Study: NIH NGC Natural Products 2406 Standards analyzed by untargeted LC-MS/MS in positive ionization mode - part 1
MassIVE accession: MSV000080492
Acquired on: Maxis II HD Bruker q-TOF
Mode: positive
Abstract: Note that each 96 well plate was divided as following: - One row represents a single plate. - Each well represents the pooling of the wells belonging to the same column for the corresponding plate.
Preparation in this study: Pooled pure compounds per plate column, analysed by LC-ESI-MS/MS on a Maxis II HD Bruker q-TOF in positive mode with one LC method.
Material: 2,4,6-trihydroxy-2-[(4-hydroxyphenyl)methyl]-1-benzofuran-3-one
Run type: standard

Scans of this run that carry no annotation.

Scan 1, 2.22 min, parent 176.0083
SMALL, ≤ 10 %	77.9888,97.9951,107.0002,125.0086
MEDIUM, 10–50 %	86.0028,86.9937,104.0142,116.0053
LARGE, > 50 %	95.0088

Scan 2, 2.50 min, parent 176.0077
SMALL, ≤ 10 %	79.0226,85.9685,86.9905,95.9992,107.9917,125.0093,137.0003
MEDIUM, 10–50 %	76.9961,86.0022,104.0146,106.9997,116.0040,146.0057
LARGE, > 50 %	95.0087

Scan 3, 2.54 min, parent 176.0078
SMALL, ≤ 10 %	76.9980,95.9964,106.9997,109.9856,117.0026,125.0071
MEDIUM, 10–50 %	86.0045,86.9924,104.0144,116.0049,146.0103
LARGE, > 50 %	95.0082

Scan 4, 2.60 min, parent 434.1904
SMALL, ≤ 10 %	98.0288,99.1019,105.0703,120.0822,133.0828,134.0957,160.0776,162.0871,217.0773,274.1642,301.1624,416.1832
MEDIUM, 10–50 %	98.0751,98.0960,132.0792,217.1705,245.1650
LARGE, > 50 %	273.1598

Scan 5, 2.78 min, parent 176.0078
SMALL, ≤ 10 %	78.9759,94.9722,96.0070,97.9938,107.0014,107.9898
MEDIUM, 10–50 %	77.0008,86.9915,94.9876,116.0066
LARGE, > 50 %	86.0036,95.0078,104.0141

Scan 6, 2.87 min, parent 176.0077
SMALL, ≤ 10 %	86.9958,87.9983,95.0985,95.9897,100.9868,107.0009,114.0144,146.0070
MEDIUM, 10–50 %	76.9956,86.0045,104.0141,116.0056,125.0111
LARGE, > 50 %	95.0086

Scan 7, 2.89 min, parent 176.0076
SMALL, ≤ 10 %	74.9715,77.9839,86.9955,92.9799,95.9862,95.9971,97.9880,108.9984,125.0012,137.0008,146.0095
MEDIUM, 10–50 %	76.9978,78.9915,86.0026,104.0136,116.0047
LARGE, > 50 %	95.0092

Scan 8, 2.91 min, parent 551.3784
SMALL, ≤ 10 %	95.0847,109.1009,119.0839,126.1029,127.0880,130.0859,172.1088,190.1359,261.1538
MEDIUM, 10–50 %	84.0795,144.1122,189.1342,215.1120,485.3499,515.3684,534.3751
LARGE, > 50 %	533.3737,551.3829

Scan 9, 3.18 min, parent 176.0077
SMALL, ≤ 10 %	86.9926,95.9998,146.0058
MEDIUM, 10–50 %	86.0046,104.0144,116.0053
LARGE, > 50 %	95.0087

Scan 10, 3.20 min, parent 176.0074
SMALL, ≤ 10 %	76.9955,77.9868,107.0015,125.0085,126.0082,136.9981,146.0071
MEDIUM, 10–50 %	86.9947,104.0134,116.0069
LARGE, > 50 %	86.0047,95.0085

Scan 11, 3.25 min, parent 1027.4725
SMALL, ≤ 10 %	423.2369,450.2282,469.2407,497.2383,516.2535
MEDIUM, 10–50 %	422.2335,468.2392,496.2336,515.2480
LARGE, > 50 %	514.2451

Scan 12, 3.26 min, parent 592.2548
SMALL, ≤ 10 %	404.2273,450.2293,469.2458,497.2335
MEDIUM, 10–50 %	228.0656,423.2361,468.2406,496.2349,515.2484
LARGE, > 50 %	422.2331,514.2447

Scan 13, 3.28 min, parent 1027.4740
SMALL, ≤ 10 %	404.2261,450.2299,497.2386
MEDIUM, 10–50 %	422.2346,468.2362,496.2340,515.2462
LARGE, > 50 %	514.2433

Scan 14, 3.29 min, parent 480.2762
SMALL, ≤ 10 %	79.0199,124.0378,138.0883,157.1026,161.1346,179.1443,180.1002,185.1323,203.1382,220.1676,253.1613,338.2591
MEDIUM, 10–50 %	166.0880,366.2446,385.2602,403.2644
LARGE, > 50 %	384.2530,402.2648

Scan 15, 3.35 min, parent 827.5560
MEDIUM, 10–50 %	95.0854,124.0378,128.0345,257.2278,261.2198,262.2274,272.2390,290.2491,292.2654,301.2151,316.2656,318.2437,334.2746,336.2531,360.2504,379.2698,396.2747
LARGE, > 50 %	378.2635

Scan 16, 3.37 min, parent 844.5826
SMALL, ≤ 10 %	301.2186
MEDIUM, 10–50 %	124.0394,206.1177,257.2249,261.2183,290.2469,292.2657,316.2620,318.2530,334.2724,336.2519,342.2408,360.2565,379.2725,397.2819,414.2821
LARGE, > 50 %	378.2624,396.2761

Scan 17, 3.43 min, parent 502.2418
SMALL, ≤ 10 %	119.0806,144.0721,147.0767,213.1034,258.1069,268.8724,294.2105
MEDIUM, 10–50 %	118.0637,121.1006,123.0813,183.1134,184.0933,200.1236,216.1155,227.1182,309.2000,484.2378
LARGE, > 50 %	199.1252

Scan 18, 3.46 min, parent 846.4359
SMALL, ≤ 10 %	85.0275,99.0408,111.0420,120.0866,129.0533,281.1437,308.2478,432.2359,437.1919
MEDIUM, 10–50 %	107.0864,136.0815,416.2182
LARGE, > 50 %	119.0845,135.0801,415.2107

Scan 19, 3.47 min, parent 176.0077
SMALL, ≤ 10 %	79.0144,86.9992,95.9984,102.9518,104.0117,109.9851,146.0102
MEDIUM, 10–50 %	76.9965,77.9892,86.0033,116.0046,125.0112
LARGE, > 50 %	95.0095

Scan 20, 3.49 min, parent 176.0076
SMALL, ≤ 10 %	78.9780,85.8868,85.9868,103.9833,106.9994,146.0069
MEDIUM, 10–50 %	76.9995,86.0031,86.9937,96.0035,104.0129,116.0061
LARGE, > 50 %	95.0083

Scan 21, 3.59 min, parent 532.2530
SMALL, ≤ 10 %	183.0928,184.0946,228.1211,482.2165
MEDIUM, 10–50 %	118.0655,182.0974,200.1254,256.1084,268.1060
LARGE, > 50 %	199.1222,227.1177

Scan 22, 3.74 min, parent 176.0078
SMALL, ≤ 10 %	72.9902,73.8895,88.8841,97.0043,97.9946,115.9840,116.0068,118.9492,126.9860
MEDIUM, 10–50 %	76.9979,86.0024,86.9907,104.0135
LARGE, > 50 %	95.0088

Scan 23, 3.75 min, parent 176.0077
SMALL, ≤ 10 %	73.0681,77.9914,85.9851,86.0623,86.9911,87.1051,93.1176,116.0059,118.9405,125.0110,129.0035
MEDIUM, 10–50 %	76.9702,86.0030,104.0134,107.0003,108.9856
LARGE, > 50 %	95.0095

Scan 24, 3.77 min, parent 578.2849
MEDIUM, 10–50 %	198.0891,224.1074,225.0633,225.1172,243.0753,268.1288,271.0706,293.1281,294.1298,296.1368,323.1225,339.1407,340.1286,418.1763,436.1869
LARGE, > 50 %	215.0853,322.1201,578.2857

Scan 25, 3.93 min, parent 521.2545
MEDIUM, 10–50 %	95.0821,104.1081,107.0847,109.0952,119.0837,127.0780,133.1018,161.1346,190.0271,204.1810,224.0643,295.1400,302.2504,412.0959,425.2361
LARGE, > 50 %	147.1169,203.1796,223.0590

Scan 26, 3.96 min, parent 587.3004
SMALL, ≤ 10 %	107.0873,185.0967
MEDIUM, 10–50 %	121.0658,135.0818,143.0865,157.1004,175.1124,185.1338,201.0824,221.1073,351.1913,403.2607,413.2438,421.2692,491.2824,510.2963
LARGE, > 50 %	79.0210,509.2920

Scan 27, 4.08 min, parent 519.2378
SMALL, ≤ 10 %	81.0542,107.0829,111.0813,123.0637,135.0405,135.0789,135.1151,161.1402,190.0274,191.1807,224.0616,371.3649
MEDIUM, 10–50 %	119.0826,147.1005,162.0140,177.1308,208.0384
LARGE, > 50 %	223.0608

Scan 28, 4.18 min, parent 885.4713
SMALL, ≤ 10 %	95.0843,105.0695,119.0850,121.0995,133.1007,204.1847,224.0615,425.2321
MEDIUM, 10–50 %	109.1004,147.1162,161.1318,203.1793
LARGE, > 50 %	223.0593

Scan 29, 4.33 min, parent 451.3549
MEDIUM, 10–50 %	107.0853,109.1003,119.0837,121.1006,135.1153,147.1176,157.1007,159.1176,173.1317,185.1331,199.1480,201.1631,213.1642,253.1958,367.2624
LARGE, > 50 %	241.1947,355.2636,451.3587

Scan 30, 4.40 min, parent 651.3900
SMALL, ≤ 10 %	79.1073
MEDIUM, 10–50 %	121.1030,135.1179,171.1185,173.1277,187.1508,199.1430,201.1587,211.1491,241.1925,273.1782,355.2627,395.2862,555.3813,556.3792
LARGE, > 50 %	79.0197,451.3577,452.3573

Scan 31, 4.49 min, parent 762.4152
SMALL, ≤ 10 %	107.0847,121.1004,133.0997,135.1146,228.0659,302.0620,405.2235
MEDIUM, 10–50 %	404.2249,423.2368,450.2311,469.2398,496.2316,497.2361,515.2454,762.4210
LARGE, > 50 %	422.2328,468.2384,514.2463

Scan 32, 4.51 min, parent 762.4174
SMALL, ≤ 10 %	81.0713,214.2101,228.0647,404.2174
MEDIUM, 10–50 %	107.0851,121.1008,135.1140,293.1152,423.2294,450.2355,469.2349,497.2466,515.2501,762.4146
LARGE, > 50 %	422.2342,468.2352,496.2330,514.2458

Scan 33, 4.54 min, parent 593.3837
MEDIUM, 10–50 %	83.0855,119.0540,143.0875,147.1188,153.0203,157.1222,177.1700,187.1475,201.0073,201.1545,290.2048,309.2240,341.2543,453.3290,467.3546,469.3604,486.3720
LARGE, > 50 %	79.0222

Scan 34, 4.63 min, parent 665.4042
SMALL, ≤ 10 %	107.0859,109.0992,119.0857,121.1004,145.1010,147.1185,157.1004,159.1155,201.1623,367.2623
MEDIUM, 10–50 %	79.0207,135.1167,161.1315,241.1945,355.2631,452.3587,569.3864
LARGE, > 50 %	451.3585

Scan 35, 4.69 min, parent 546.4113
MEDIUM, 10–50 %	109.1030,119.0846,121.1003,123.1162,133.1024,135.1161,159.1126,161.1322,173.1333,201.1647,229.1924,241.1923,255.2155,301.2215,452.3626,511.3810,528.4709
LARGE, > 50 %	451.3609

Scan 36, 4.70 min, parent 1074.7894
SMALL, ≤ 10 %	107.0855,109.0989,119.0854,121.1000,135.1160,159.1138,161.1318,187.1490,215.1792,255.2110,301.2136,355.2656,546.4106
MEDIUM, 10–50 %	241.1954,452.3638,512.3821
LARGE, > 50 %	451.3577,511.3799

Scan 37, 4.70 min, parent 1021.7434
SMALL, ≤ 10 %	95.0859,109.1015,133.1032,147.1140,173.1297,175.1446,199.1461,203.1832,225.1574,241.1941,243.2140,511.3668
MEDIUM, 10–50 %	215.1779,355.2628,356.2685,367.2608,452.3634
LARGE, > 50 %	451.3579

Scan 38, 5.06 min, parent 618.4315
SMALL, ≤ 10 %	185.1311,191.1431,243.1752,369.2658
MEDIUM, 10–50 %	95.0846,109.1010,133.1002,145.1004,161.1309,199.0975,199.1413,229.1988,241.2002,331.2596,345.2190,441.3125,466.3852
LARGE, > 50 %	465.3771

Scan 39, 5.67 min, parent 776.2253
MEDIUM, 10–50 %	73.0445,91.0562,167.0564,266.9998,281.0505,286.0062,300.0627,356.0678,359.0316,371.1006,372.0988,429.0878,445.1249
LARGE, > 50 %	223.0636,225.0424,285.0088,299.0621,355.0702

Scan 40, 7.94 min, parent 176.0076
SMALL, ≤ 10 %	77.9861,86.9927,106.9998,125.0090,137.0026
MEDIUM, 10–50 %	76.9983,96.0001,104.0131,116.0048,146.0059
LARGE, > 50 %	86.0031,95.0084

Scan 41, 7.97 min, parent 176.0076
SMALL, ≤ 10 %	76.9971,77.9951,96.0047,137.0017
MEDIUM, 10–50 %	86.0025,104.0139,116.0049,146.0057
LARGE, > 50 %	95.0085

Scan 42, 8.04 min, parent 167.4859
MEDIUM, 10–50 %	74.9562,92.0008,92.8757,92.9883,96.9763,105.9326,108.9987,115.0177,120.9780,121.9296,138.9158,139.9928,155.9561
LARGE, > 50 %	99.9988,100.9885,101.9966,108.0185,110.9970

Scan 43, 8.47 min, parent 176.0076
SMALL, ≤ 10 %	94.9872,95.9996,102.9494,146.0094
MEDIUM, 10–50 %	76.9970,86.0030,86.9930,104.0141,116.0045
LARGE, > 50 %	95.0092
